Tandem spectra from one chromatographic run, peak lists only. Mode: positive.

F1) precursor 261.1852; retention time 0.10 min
strong (>30%): 261.189 155.975
medium (5-30%): 149.023 177.985 154.969 205.125 120.083 137.965
weak (<5%): 208.015 136.958

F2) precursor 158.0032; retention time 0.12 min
strong (>30%): 125.003 106.992 97.008 128.951
medium (5-30%): 146.961 131.974 113.964 135.945 153.956 90.948

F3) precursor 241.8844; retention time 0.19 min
strong (>30%): 105.034
medium (5-30%): 123.082 95.087 106.038 95.050
weak (<5%): 81.071

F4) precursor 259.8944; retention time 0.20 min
strong (>30%): 205.122 149.023 120.082 86.061
medium (5-30%): 219.176 189.056

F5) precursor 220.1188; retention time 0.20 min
strong (>30%): 205.159 203.143 111.082 161.098 193.161 81.071 175.150 109.103 119.087 204.147

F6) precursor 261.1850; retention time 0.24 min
strong (>30%): 149.023 205.125 120.082
medium (5-30%): 116.054 163.113 86.061 239.097 219.177 177.130 206.127

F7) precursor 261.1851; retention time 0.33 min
strong (>30%): 261.185
medium (5-30%): 149.025 205.126 120.082
weak (<5%): 116.054 81.071 239.097

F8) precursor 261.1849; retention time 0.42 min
strong (>30%): 149.025 205.125
medium (5-30%): 120.082 239.099 163.113 219.177 215.222

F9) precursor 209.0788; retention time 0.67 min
strong (>30%): 203.938 200.918 209.082 149.060 186.968 192.105
medium (5-30%): 185.928 190.934 84.960 121.065

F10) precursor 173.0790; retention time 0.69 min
strong (>30%): 173.079
medium (5-30%): 149.940 150.014 148.979 122.019 151.940 90.904 130.967 131.932 109.103

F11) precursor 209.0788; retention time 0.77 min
strong (>30%): 203.938 200.919 209.082 192.102 186.968 149.060 185.928
medium (5-30%): 84.960 190.937 93.071

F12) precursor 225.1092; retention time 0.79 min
strong (>30%): 203.026 203.938 208.947 221.033 184.972 209.130
medium (5-30%): 185.015 183.016 165.056 93.071

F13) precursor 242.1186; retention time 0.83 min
strong (>30%): 105.034 242.118
medium (5-30%): 156.995 198.021 218.999 175.005 154.979 196.943 172.992 195.946

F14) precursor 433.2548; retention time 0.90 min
strong (>30%): 118.086 316.175
medium (5-30%): 317.178

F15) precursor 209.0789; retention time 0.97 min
strong (>30%): 203.938 200.919 192.102 186.968 149.060 209.082 185.930 190.934
medium (5-30%): 177.055 84.960

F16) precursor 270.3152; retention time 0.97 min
strong (>30%): 270.315
medium (5-30%): 84.961 192.911 248.905 266.915 210.924 246.886 81.071 172.063 186.223

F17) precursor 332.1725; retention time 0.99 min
strong (>30%): 332.170
medium (5-30%): 149.062 86.098 188.092 154.088 146.047 199.183 308.905 121.066
weak (<5%): 100.040

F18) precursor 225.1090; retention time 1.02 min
strong (>30%): 203.938 208.943 184.970 220.909 165.057 93.071
medium (5-30%): 90.978 109.103 185.930 86.098

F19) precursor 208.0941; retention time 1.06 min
strong (>30%): 184.969 208.098 149.060 203.938
medium (5-30%): 186.968 185.928 192.105 174.985 177.057 121.066

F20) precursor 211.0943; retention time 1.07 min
strong (>30%): 200.922 211.097 84.961 95.086 190.934 81.071
medium (5-30%): 149.062 88.077 81.035 109.103

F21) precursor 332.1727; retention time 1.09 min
strong (>30%): 332.170
medium (5-30%): 149.060 146.047 121.065 188.094 154.088 308.903
weak (<5%): 86.098 100.041 203.105

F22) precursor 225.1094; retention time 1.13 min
strong (>30%): 225.109 203.938 184.970 208.944
medium (5-30%): 93.070 201.976 165.057 220.908 100.113 90.978

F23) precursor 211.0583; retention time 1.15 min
strong (>30%): 211.058 200.918 84.960 190.934
medium (5-30%): 193.135 192.104 95.050 81.071 81.035 149.061

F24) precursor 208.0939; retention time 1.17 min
strong (>30%): 184.969 203.938 149.060 208.098 185.928
medium (5-30%): 186.968 174.985 192.102 84.961 177.057

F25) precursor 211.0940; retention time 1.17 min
strong (>30%): 200.918 211.097 84.960 190.937 149.062 193.137 192.105 81.035 95.087
medium (5-30%): 81.071

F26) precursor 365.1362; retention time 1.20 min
strong (>30%): 365.136
medium (5-30%): 90.978 140.069 136.076 120.082
weak (<5%): 108.129 161.807

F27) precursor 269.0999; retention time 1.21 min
strong (>30%): 269.103
medium (5-30%): 246.886 228.917 95.087 186.223 97.102 84.961 81.071 200.921 109.102

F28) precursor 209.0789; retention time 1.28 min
strong (>30%): 203.938 200.919 149.060 186.965 192.105 209.083 185.928 190.935
medium (5-30%): 84.960 151.039

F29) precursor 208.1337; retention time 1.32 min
strong (>30%): 184.969 203.938 208.136 149.060 186.968
medium (5-30%): 192.102 185.928 174.985 84.960 121.066

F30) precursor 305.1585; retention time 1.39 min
strong (>30%): 305.157
medium (5-30%): 166.054 243.139
weak (<5%): 253.885 197.131 263.909 90.978 264.002 142.087 111.118

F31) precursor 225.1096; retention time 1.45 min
strong (>30%): 225.110
medium (5-30%): 203.938 208.947 184.972 90.977 93.071 207.103 95.087 165.057 220.909

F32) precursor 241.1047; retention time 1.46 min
strong (>30%): 105.034 194.943 241.104 223.144
medium (5-30%): 217.959 177.139 218.964 224.150 195.946 95.050

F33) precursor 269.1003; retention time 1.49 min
strong (>30%): 269.099
medium (5-30%): 228.917 95.087
weak (<5%): 83.087 210.054 246.885 246.046 186.224 81.071 246.928

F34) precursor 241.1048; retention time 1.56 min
strong (>30%): 105.034 241.105 223.144 194.944 217.959
medium (5-30%): 177.139 205.135 218.963 95.087 224.150

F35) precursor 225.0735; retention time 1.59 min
strong (>30%): 225.073
medium (5-30%): 165.057 184.969 203.938 220.909 208.947 155.977 207.104 121.067 90.978

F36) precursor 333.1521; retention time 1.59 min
strong (>30%): 196.094 178.059
medium (5-30%): 149.062 146.047 190.110 132.055 197.100 316.179 196.136 114.056

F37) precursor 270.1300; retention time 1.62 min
strong (>30%): 270.131
medium (5-30%): 84.960 192.914 248.905 266.915
weak (<5%): 228.916 186.223 109.102 246.883 81.071

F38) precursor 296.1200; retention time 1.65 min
strong (>30%): 182.012 136.076 136.006
medium (5-30%): 233.010 108.996 257.014 137.079 296.122 152.040 283.036

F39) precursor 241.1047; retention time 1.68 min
strong (>30%): 241.104 105.034
medium (5-30%): 197.029 194.946 217.042 217.959 218.042 116.967 81.071 223.145

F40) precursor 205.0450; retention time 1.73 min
strong (>30%): 205.048 147.081 161.012 139.982 141.978 160.078
medium (5-30%): 119.086 163.942 107.062 84.961

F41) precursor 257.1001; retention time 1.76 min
strong (>30%): 257.099 140.070
medium (5-30%): 233.010 217.042 234.956 171.063 139.075 234.017 235.053 84.960

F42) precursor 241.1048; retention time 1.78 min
strong (>30%): 241.104 105.034
medium (5-30%): 194.943 201.046 217.959 196.133 219.057 123.081 86.098 206.118

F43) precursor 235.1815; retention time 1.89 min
strong (>30%): 86.097
medium (5-30%): 235.182 213.923 87.100

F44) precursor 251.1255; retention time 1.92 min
strong (>30%): 251.125 228.917
medium (5-30%): 105.070 200.922 218.929 192.138 114.068 234.149 235.147 104.109

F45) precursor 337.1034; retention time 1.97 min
strong (>30%): 137.046 176.073 136.064 296.156
medium (5-30%): 86.098 229.125 130.067 152.058 314.878 110.072

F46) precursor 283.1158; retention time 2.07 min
strong (>30%): 283.120
medium (5-30%): 261.069 215.059 261.044 233.073 225.109 89.060 265.147
weak (<5%): 243.058 133.088

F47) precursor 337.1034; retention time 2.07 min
strong (>30%): 124.040 137.048 143.120 152.059 176.073 166.088 293.074 136.063
medium (5-30%): 95.062 296.156

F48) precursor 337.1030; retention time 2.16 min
strong (>30%): 137.048 262.115 120.083 296.156 320.191
medium (5-30%): 226.146 176.072 302.178 320.156 272.152

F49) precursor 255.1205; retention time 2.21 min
strong (>30%): 255.120
medium (5-30%): 140.068 250.939 195.138
weak (<5%): 232.928 84.960 84.082 204.936 95.087 238.184

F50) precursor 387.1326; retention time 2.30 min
strong (>30%): 231.054 249.064
medium (5-30%): 387.132 213.043 232.057 140.068

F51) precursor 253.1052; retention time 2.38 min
strong (>30%): 253.109 231.035
medium (5-30%): 231.056 213.024 195.100 195.141 236.127
weak (<5%): 95.087 229.016 213.923

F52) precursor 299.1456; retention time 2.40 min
strong (>30%): 299.146
medium (5-30%): 259.066 277.073 259.089
weak (<5%): 195.100 130.124 241.079 95.086 171.079 240.196

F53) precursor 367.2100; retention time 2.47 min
strong (>30%): 136.062 349.206 351.227
medium (5-30%): 140.070 331.195 139.051 137.047 348.221 120.082 152.058

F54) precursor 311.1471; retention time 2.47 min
strong (>30%): 311.151 293.186
medium (5-30%): 229.078 275.175 247.085 175.078 81.071 230.144 266.141 95.087

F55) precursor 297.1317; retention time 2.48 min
strong (>30%): 297.131 275.080 229.074 247.085 133.065
medium (5-30%): 257.074 213.080 231.094 293.090 107.087

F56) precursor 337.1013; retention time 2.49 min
strong (>30%): 302.180 149.071 290.175 190.086 320.185 105.071 120.081 275.080 291.134
medium (5-30%): 291.179

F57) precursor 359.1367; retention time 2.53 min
strong (>30%): 178.032
medium (5-30%): 179.035 342.227 150.037 314.084
weak (<5%): 156.102 174.076 269.136

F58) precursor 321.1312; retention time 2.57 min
strong (>30%): 321.131
medium (5-30%): 304.190 121.065 286.180
weak (<5%): 276.195 258.189 277.055 305.199 304.158 149.064

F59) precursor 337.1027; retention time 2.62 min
strong (>30%): 149.071 176.073 320.191 302.182 95.087 107.087 153.093 93.071
medium (5-30%): 279.105 320.228

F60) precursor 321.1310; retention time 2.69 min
strong (>30%): 304.190 150.091
medium (5-30%): 123.042 286.180 305.197 276.200 245.047 95.087 302.207 304.158

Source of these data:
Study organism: Homo sapiens
Instrument: Q Exactive
Preparation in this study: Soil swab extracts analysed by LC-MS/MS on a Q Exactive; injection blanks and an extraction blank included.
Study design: Soil collected beneath the left hip of two human corpses in a forensic decomposition study was sampled at multiple time points after placement. The design follows soil metabolite changes over days of decomposition, including before and after rupture.
This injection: material: soil beneath corpse left hip; setting: pine forest; time: 16 days since placement; treatment: corpse decomposition; health: post rupture
Data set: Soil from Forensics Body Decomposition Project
